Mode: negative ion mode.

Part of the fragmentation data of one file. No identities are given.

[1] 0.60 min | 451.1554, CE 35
m/z 175.0589(2%) 175.0673(2%) 338.0211(100%) 338.9395(12%) 352.8264(1%) 432.8718(6%).

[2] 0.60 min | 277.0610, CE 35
m/z 78.9678(7%) 96.9800(100%) 241.0707(1%) 259.0830(2%).

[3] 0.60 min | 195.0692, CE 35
m/z 57.0396(1%) 71.0202(2%) 75.0155(11%) 85.0372(3%) 87.0167(3%) 99.0178(12%) 111.0190(4%) 129.0311(100%) 130.0348(3%) 141.0325(3%) 159.0447(15%) 176.9526(5%) 177.0570(30%) 178.0606(1%).

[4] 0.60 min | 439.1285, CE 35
m/z 131.0488(6%) 143.0500(17%) 161.0623(49%) 162.0661(2%) 167.9699(3%) 179.0746(93%) 180.0780(5%) 221.0891(52%) 222.0930(3%) 259.0485(22%) 262.0050(3%) 263.1036(16%) 277.0607(100%) 278.0642(6%) 281.1161(4%) 288.0231(3%) 304.0195(5%) 311.1290(3%) 323.1297(16%) 340.9807(6%) 341.1425(58%) 341.1907(27%) 341.8746(2%) 341.9785(3%) 342.1464(8%) 342.1950(3%) 349.0885(10%) 379.1011(47%) 380.1053(5%) 403.8352(5%) 420.8660(18%) 421.0492(3%) 421.1159(44%) 421.8474(44%) 421.9518(3%) 422.1197(4%).

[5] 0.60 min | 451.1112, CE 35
m/z 162.0190(4%) 175.0242(3%) 255.0593(2%) 320.0407(3%) 338.0514(100%) 339.0545(10%) 433.1012(2%).

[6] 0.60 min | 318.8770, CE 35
m/z 300.8454(14%) 300.8656(100%).

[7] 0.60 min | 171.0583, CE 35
m/z 78.9672(4%) 81.0542(1%) 110.0359(2%) 127.0640(13%) 154.0298(100%) 155.0334(3%).

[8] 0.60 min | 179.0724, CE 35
m/z 59.0185(5%) 71.0196(2%) 83.0208(2%) 85.0366(6%) 89.0320(2%) 97.0378(7%) 131.0465(13%) 143.0478(1%) 161.0240(2%) 161.0597(100%) 162.0637(3%).

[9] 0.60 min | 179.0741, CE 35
m/z 59.0202(71%) 63.9692(4%) 71.0213(44%) 73.0369(2%) 75.0165(5%) 78.9942(48%) 79.9657(12%) 80.9736(38%) 85.0382(3%) 87.0178(14%) 89.0336(52%) 95.0234(3%) 100.0268(10%) 101.0347(40%) 109.0072(2%) 113.0359(60%) 114.0391(2%) 119.0470(8%) 125.0371(5%) 129.0320(2%) 130.0354(3%) 131.0482(13%) 134.0746(100%) 135.0780(11%) 136.0211(36%) 143.0493(74%) 144.0525(2%) 149.0604(4%) 150.0381(19%) 150.0708(2%) 152.0175(4%) 160.0486(6%) 160.0775(9%) 160.9779(3%) 161.0252(7%) 161.0616(26%).

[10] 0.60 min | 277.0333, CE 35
m/z 78.9577(8%) 96.9694(100%) 149.0422(2%) 156.9217(4%) 179.0517(2%) 193.0306(1%) 217.0242(1%) 239.0706(6%) 239.0862(3%) 240.0742(1%) 241.0879(1%) 258.0657(1%) 258.8663(48%) 258.8837(24%) 258.9723(1%).

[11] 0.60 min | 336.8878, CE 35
m/z 278.8583(4%) 300.8661(10%) 318.8760(100%).

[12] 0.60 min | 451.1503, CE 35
m/z 162.0314(4%) 175.0379(3%) 255.0806(2%) 320.0679(3%) 338.0798(100%) 339.0838(12%) 433.1382(1%).

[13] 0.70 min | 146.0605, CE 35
m/z 102.0663(4%) 102.1415(4%) 128.0462(100%).

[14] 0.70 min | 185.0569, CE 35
m/z 113.0546(1%) 141.0925(1%) 167.9781(100%) 169.0039(6%).

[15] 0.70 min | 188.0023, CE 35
m/z 74.0236(5%) 78.9580(4%) 79.9559(61%) 80.9637(36%) 99.0181(19%) 107.0481(15%) 108.0495(64%) 109.0272(2%) 109.0467(6%) 114.9932(6%) 115.9863(2%) 116.0329(10%) 124.0378(100%) 125.0219(6%) 125.0945(28%) 126.0173(5%) 126.0541(4%) 127.0375(2%) 127.0854(4%) 129.0166(13%) 142.9854(1%) 143.0430(22%) 143.1224(4%) 144.0269(34%) 145.0113(5%) 145.0587(7%) 145.1023(96%) 145.9957(7%) 146.0983(12%) 168.9771(12%) 169.0217(7%) 170.0063(2%) 170.0419(7%) 171.0258(14%) 171.0363(15%) 171.0732(34%).

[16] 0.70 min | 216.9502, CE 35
m/z 198.8657(100%).

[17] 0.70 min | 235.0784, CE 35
m/z 59.0177(4%) 71.0189(7%) 72.9984(28%) 83.0313(31%) 84.0154(21%) 85.0359(14%) 94.0371(4%) 99.0277(7%) 101.0436(50%) 103.0118(8%) 112.0494(12%) 113.0335(20%) 113.0447(98%) 116.0447(17%) 129.0412(7%) 129.0777(4%) 130.0617(57%) 133.0252(5%) 140.0469(4%) 143.0582(6%) 154.0752(13%) 155.0483(4%) 155.0593(11%) 156.0435(7%) 173.0715(20%) 174.0558(13%) 175.0399(12%) 181.0412(8%) 192.0680(100%) 193.0714(5%) 199.0534(13%) 200.0374(6%) 216.0898(4%) 217.0542(23%) 217.0654(49%) 218.0497(24%).

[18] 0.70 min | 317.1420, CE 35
m/z 299.0538(100%) 300.0149(11%).

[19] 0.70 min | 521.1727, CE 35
m/z 161.0449(9%) 179.0555(100%) 180.0590(4%) 195.0506(7%) 305.0127(3%) 354.9975(2%) 385.0081(25%) 386.0126(3%) 409.0605(6%) 432.1282(5%).

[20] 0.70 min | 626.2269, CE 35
m/z 220.1008(2%) 243.0482(2%) 247.1030(25%) 248.1064(2%) 307.1299(5%) 314.9325(1%) 318.0866(18%) 319.0899(1%) 364.1567(2%) 387.1026(1%) 405.1151(100%) 406.1185(9%) 462.1418(16%) 463.1455(2%) 527.9716(2%) 528.9682(4%) 529.1739(40%) 608.2122(4%) 608.9856(2%).

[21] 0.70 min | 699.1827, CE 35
m/z 503.8523(1%) 600.3794(3%) 601.0002(100%) 601.7885(65%) 602.7950(2%) 680.9009(1%).

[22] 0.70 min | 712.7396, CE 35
m/z 512.1610(1%) 576.8040(2%) 578.7393(2%) 596.7494(18%) 614.7592(100%) 656.6860(1%) 658.7033(1%) 674.6976(7%) 676.0850(2%) 676.5788(1%) 676.7100(2%) 676.7168(2%) 676.8197(4%) 677.7963(1%) 693.8432(1%) 694.6188(4%) 694.6470(1%) 694.6539(1%) 694.7240(25%) 694.8288(4%).

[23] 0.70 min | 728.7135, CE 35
m/z 494.8010(1%) 500.8089(1%) 505.9617(1%) 512.1613(4%) 570.2021(1%) 574.7679(1%) 592.7779(5%) 594.7136(4%) 608.1572(4%) 609.1611(1%) 612.7231(25%) 630.7330(100%) 631.0960(8%) 652.6443(2%) 654.6308(2%) 672.6562(1%) 674.6794(4%) 690.6748(5%) 690.7784(1%) 692.0592(1%) 692.2617(2%) 692.5067(1%) 692.6325(6%) 692.6868(19%) 693.7852(1%) 710.6302(6%) 710.6985(44%) 710.8026(4%).

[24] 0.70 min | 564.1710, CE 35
m/z 163.0609(14%) 220.0824(4%) 247.0821(100%) 248.0856(6%) 307.1032(13%) 308.0981(9%) 409.1348(4%) 418.8068(1%) 426.7160(2%) 426.7930(2%) 428.0569(4%) 465.7936(5%) 466.8111(15%) 466.9248(3%) 490.6965(2%) 492.7387(3%) 508.7389(1%) 510.7040(3%) 510.8195(1%) 526.6702(10%) 526.7475(11%) 527.8480(3%) 527.9426(1%) 528.1930(9%) 528.6696(19%) 528.7158(67%) 528.7888(1%) 528.8282(10%) 545.6781(1%) 545.8395(3%) 545.8868(2%) 545.9831(5%) 546.6441(6%) 546.6844(9%) 546.7943(7%) 546.8752(2%).

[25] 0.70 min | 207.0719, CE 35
m/z 101.0349(1%) 129.0325(2%) 161.0616(100%) 162.0652(5%) 163.0928(2%) 164.0730(9%) 164.0992(2%) 188.0388(3%) 189.0593(4%).

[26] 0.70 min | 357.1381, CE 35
m/z 97.0389(6%) 101.0342(4%) 111.0195(4%) 113.0353(15%) 129.0318(55%) 130.0352(2%) 131.0476(4%) 135.0428(2%) 141.0329(34%) 143.0488(7%) 159.0452(32%) 161.0611(7%) 177.0575(14%) 179.0734(8%) 181.0891(5%) 183.0474(2%) 193.0539(4%) 194.0568(2%) 205.9273(4%) 221.0882(34%) 222.0916(2%) 237.0841(2%) 242.1016(4%) 258.0979(3%) 259.0120(3%) 259.0481(3%) 260.1133(13%) 296.0986(3%) 303.1009(8%) 310.8513(2%) 311.1281(3%) 321.1132(100%) 322.1168(9%) 338.1126(5%) 339.1252(81%) 340.1287(10%).

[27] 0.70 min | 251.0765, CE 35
m/z 74.0318(2%) 85.0376(3%) 86.0329(34%) 87.0171(4%) 99.0294(23%) 100.0499(2%) 101.0340(2%) 111.0306(4%) 117.0417(5%) 128.0475(36%) 129.0316(28%) 130.0350(1%) 141.0440(18%) 142.0473(1%) 146.0598(43%) 147.0439(39%) 148.0473(2%) 153.0436(1%) 164.0720(100%) 165.0387(8%) 165.0756(5%) 171.0574(54%) 172.0611(3%) 189.0697(7%) 190.0538(1%) 191.0380(33%) 192.0417(1%) 192.0704(2%) 207.0592(1%) 207.0820(9%) 208.0662(2%) 233.0638(15%) 234.0249(1%) 234.0665(2%).

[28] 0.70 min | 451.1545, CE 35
m/z 162.0364(3%) 175.0429(3%) 292.9525(1%) 320.0728(3%) 338.0848(100%) 339.0887(11%) 352.8956(4%) 414.8481(2%) 432.8602(4%) 433.1421(1%).

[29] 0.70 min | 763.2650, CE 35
m/z 263.1054(2%) 281.1176(1%) 323.1320(6%) 341.1440(34%) 342.1477(4%) 383.1584(24%) 384.1620(3%) 425.1722(6%) 443.1849(1%) 503.2112(20%) 504.2143(6%) 545.2246(100%) 546.2290(12%) 587.2397(9%) 588.2424(2%) 601.1968(7%) 602.1992(1%) 627.2331(2%) 665.2780(12%) 666.2816(3%) 703.2366(6%) 745.2508(11%) 746.2543(2%).

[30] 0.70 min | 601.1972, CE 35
m/z 179.0751(2%) 221.0897(4%) 259.0491(8%) 323.1309(4%) 341.1430(18%) 342.1465(2%) 383.1573(15%) 384.1608(2%) 421.1166(4%) 425.1717(2%) 439.1285(53%) 440.1322(6%) 502.7798(1%) 503.2100(100%) 503.7981(7%) 504.0006(8%) 504.2137(17%) 541.1691(4%) 583.1834(16%) 583.7636(2%) 584.1870(3%).
